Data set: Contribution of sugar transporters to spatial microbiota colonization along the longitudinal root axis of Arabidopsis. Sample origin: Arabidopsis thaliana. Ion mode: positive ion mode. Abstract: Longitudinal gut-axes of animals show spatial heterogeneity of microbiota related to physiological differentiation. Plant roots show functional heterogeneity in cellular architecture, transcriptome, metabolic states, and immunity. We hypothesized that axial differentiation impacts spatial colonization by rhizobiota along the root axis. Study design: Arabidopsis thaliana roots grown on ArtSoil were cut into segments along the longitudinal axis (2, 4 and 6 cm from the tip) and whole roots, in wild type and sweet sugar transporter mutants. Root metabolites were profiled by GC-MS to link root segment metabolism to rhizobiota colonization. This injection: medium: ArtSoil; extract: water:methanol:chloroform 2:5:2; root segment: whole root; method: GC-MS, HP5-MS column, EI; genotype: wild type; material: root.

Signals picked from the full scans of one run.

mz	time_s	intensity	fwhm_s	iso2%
341.021	1141	3.1e4	2	23
149.055	1141	1.3e4	3	-
267.004	1141	1.3e4	2	18
74.048	1141	9.4e3	3	-
324.991	1141	7.4e3	2	-
296.106	1141	6.4e3	1	-
265.025	1141	5.6e3	2	-
460.960	1141	5.4e3	2	31
399.009	1141	4.9e3	2	-
578.131	1141	4.7e3	1	-
209.030	1141	4.6e3	2	-
339.042	1141	4.0e3	1	-
279.074	1141	3.7e3	2	-
503.111	1141	3.8e4	2	37
207.034	1141	3.5e4	2	-
295.105	1141	1.8e4	2	-
415.041	1141	1.4e4	2	29
400.990	1141	1.1e4	2	30
326.975	1141	9.4e3	2	-
369.124	1141	8.6e3	2	26
577.130	1141	7.3e3	2	-
208.035	1141	6.9e3	2	-
209.032	1141	4.9e3	1	-
401.987	1141	4.6e3	2	-
475.008	1141	4.3e3	2	36
217.096	1147	6.2e3	1	-
131.037	1149	4.4e3	27	-
243.122	1149	3.9e3	1	-
361.170	1150	1.9e4	2	18
271.119	1150	4.3e3	2	-
204.101	1150	2.1e4	2	-
169.069	1150	7.9e3	2	-
233.104	1150	6.9e3	2	-
191.092	1150	6.4e3	4	-
205.104	1150	5.9e3	3	-
129.071	1150	4.9e3	3	-
263.114	1150	3.8e3	2	-
219.115	1150	3.7e3	1	-
217.105	1150	2.2e4	2	-
331.159	1150	2.1e4	2	17
183.084	1150	1.8e4	2	-
189.077	1150	7.2e3	2	-
173.064	1150	6.6e3	2	-
129.037	1150	5.9e3	2	-
218.110	1150	5.7e3	2	-
103.057	1150	4.7e3	2	-
259.118	1150	3.6e3	2	-
217.099	1152	8.4e3	1	-
371.300	1153	1.2e4	2	-
217.095	1153	7.9e3	1	-
217.095	1157	5.9e3	2	-
217.100	1160	1.0e4	3	-
267.089	1160	3.9e3	2	-
361.171	1161	1.0e4	2	16
267.087	1161	3.8e3	2	-
254.116	1161	5.8e3	2	-
295.105	1164	2.3e4	2	19
281.053	1164	2.0e4	2	20
369.125	1164	1.9e4	2	21
355.073	1164	6.8e3	2	26
131.041	1168	4.2e3	2	-
204.101	1168	6.9e3	8	-
117.037	1168	2.7e4	1	5
397.352	1168	1.5e4	2	8
129.038	1168	1.3e4	2	-
412.375	1168	5.0e3	2	9
145.069	1168	4.1e3	2	-
217.100	1168	9.2e3	4	-
361.169	1169	3.8e3	2	-
253.018	1176	3.8e3	49	17
217.092	1177	6.3e3	6	-
361.171	1178	4.2e3	2	23
217.098	1179	8.1e3	2	-
217.563	1190	4.4e3	2	-
156.077	1190	3.3e4	2	-
275.116	1190	2.7e4	2	-
167.059	1190	2.3e4	2	-
161.081	1190	1.9e4	2	-
118.999	1190	1.5e4	2	-
111.058	1190	1.4e4	2	-
125.043	1190	1.3e4	2	-
310.129	1190	1.2e4	2	-
290.128	1190	1.2e4	2	-
128.062	1190	1.0e4	2	-
565.272	1190	1.0e4	2	35
99.058	1190	9.6e3	2	-
421.202	1190	8.3e3	2	-
380.168	1190	8.0e3	2	-
288.121	1190	7.7e3	2	-
152.038	1190	6.9e3	1	-
60.032	1190	6.9e3	2	-
315.130	1190	6.4e3	2	-
372.129	1190	6.3e3	2	-
126.048	1190	5.9e3	1	-
475.220	1190	5.7e3	2	-
95.046	1190	5.3e3	2	-
406.178	1190	5.3e3	2	-
407.185	1190	5.2e3	2	-
112.030	1190	4.7e3	2	-
351.155	1190	4.5e3	1	-
443.588	1190	4.3e3	2	-
738.340	1190	4.1e3	2	-
177.073	1191	3.9e4	2	14
223.084	1191	3.7e4	2	-
175.056	1191	3.6e4	2	-
289.126	1191	3.3e4	2	-
304.152	1191	3.3e4	2	-
242.113	1191	3.3e4	2	-
228.128	1191	3.2e4	2	-
207.100	1191	3.1e4	1	-
145.065	1191	3.0e4	2	-
256.096	1191	3.0e4	2	-
140.065	1191	2.8e4	2	-
116.031	1191	2.8e4	2	-
72.039	1191	2.8e4	2	-
91.057	1191	2.7e4	2	-
360.163	1191	2.6e4	2	-
76.031	1191	2.5e4	2	-
377.167	1191	2.5e4	2	-
265.111	1191	2.4e4	2	26
101.006	1191	2.4e4	2	-
99.027	1191	2.3e4	2	-
369.127	1191	2.3e4	2	-
167.057	1191	2.3e4	2	-
279.127	1191	2.2e4	2	-
115.051	1191	2.1e4	2	-
433.208	1191	2.1e4	2	-
239.062	1191	2.1e4	2	-
277.147	1191	2.1e4	2	-
83.048	1191	2.1e4	2	-
83.015	1191	2.1e4	2	-
359.155	1191	2.1e4	2	-
375.178	1191	2.0e4	2	-
202.091	1191	2.0e4	2	-
467.218	1191	1.9e4	2	33
481.233	1191	1.9e4	2	26
335.156	1191	1.9e4	1	-
154.078	1191	1.8e4	2	-
102.048	1191	1.8e4	2	-
187.079	1191	1.7e4	2	-
77.025	1191	1.7e4	2	-
132.044	1191	1.6e4	2	-
85.042	1191	1.6e4	2	-
379.166	1191	1.6e4	2	-
367.167	1191	1.5e4	2	-
381.178	1191	1.5e4	2	-
182.074	1191	1.5e4	2	-
61.013	1191	1.5e4	2	-
263.110	1191	1.4e4	2	-
378.171	1191	1.4e4	2	-
114.047	1191	1.4e4	2	-
97.032	1191	1.3e4	2	-
270.112	1191	1.3e4	2	-
343.156	1191	1.3e4	2	-
87.026	1191	1.2e4	2	-
449.206	1191	1.2e4	1	-
393.180	1191	1.2e4	2	-
370.127	1191	1.2e4	2	-
376.175	1191	1.2e4	2	-
67.054	1191	1.2e4	2	-
301.131	1191	1.1e4	2	-
278.134	1191	1.0e4	1	-
287.116	1191	1.0e4	2	-
213.079	1191	1.0e4	2	-
405.176	1191	9.2e3	2	-
87.061	1191	8.9e3	2	-
211.080	1191	8.6e3	1	-
323.156	1191	8.6e3	2	-
391.180	1191	8.3e3	2	-
269.105	1191	8.0e3	2	-
225.057	1191	7.8e3	2	-
443.200	1191	7.6e3	1	-
280.126	1191	7.6e3	1	-
67.018	1191	6.9e3	2	-
382.178	1191	6.9e3	2	-
285.128	1191	6.8e3	2	-
71.021	1191	6.7e3	2	-
394.181	1191	6.4e3	1	-
195.080	1191	5.9e3	2	-
88.034	1191	5.9e3	2	-
525.240	1191	5.6e3	2	-
65.039	1191	5.5e3	2	-
344.158	1191	5.3e3	2	-
95.042	1191	5.3e3	2	-
395.186	1191	5.3e3	1	-
330.148	1191	5.2e3	2	-
165.080	1191	5.2e3	2	-
417.163	1191	5.0e3	1	-
311.125	1191	4.8e3	2	-
82.075	1191	4.8e3	2	-
166.056	1191	4.7e3	1	-
383.171	1191	4.7e3	2	-
392.181	1191	4.6e3	2	-
723.319	1191	4.3e3	2	-
168.055	1191	4.3e3	2	-
100.031	1191	4.3e3	2	-
422.202	1191	4.3e3	1	-
419.178	1191	4.2e3	1	-
400.012	1191	4.2e3	1	-
517.222	1191	4.2e3	2	-
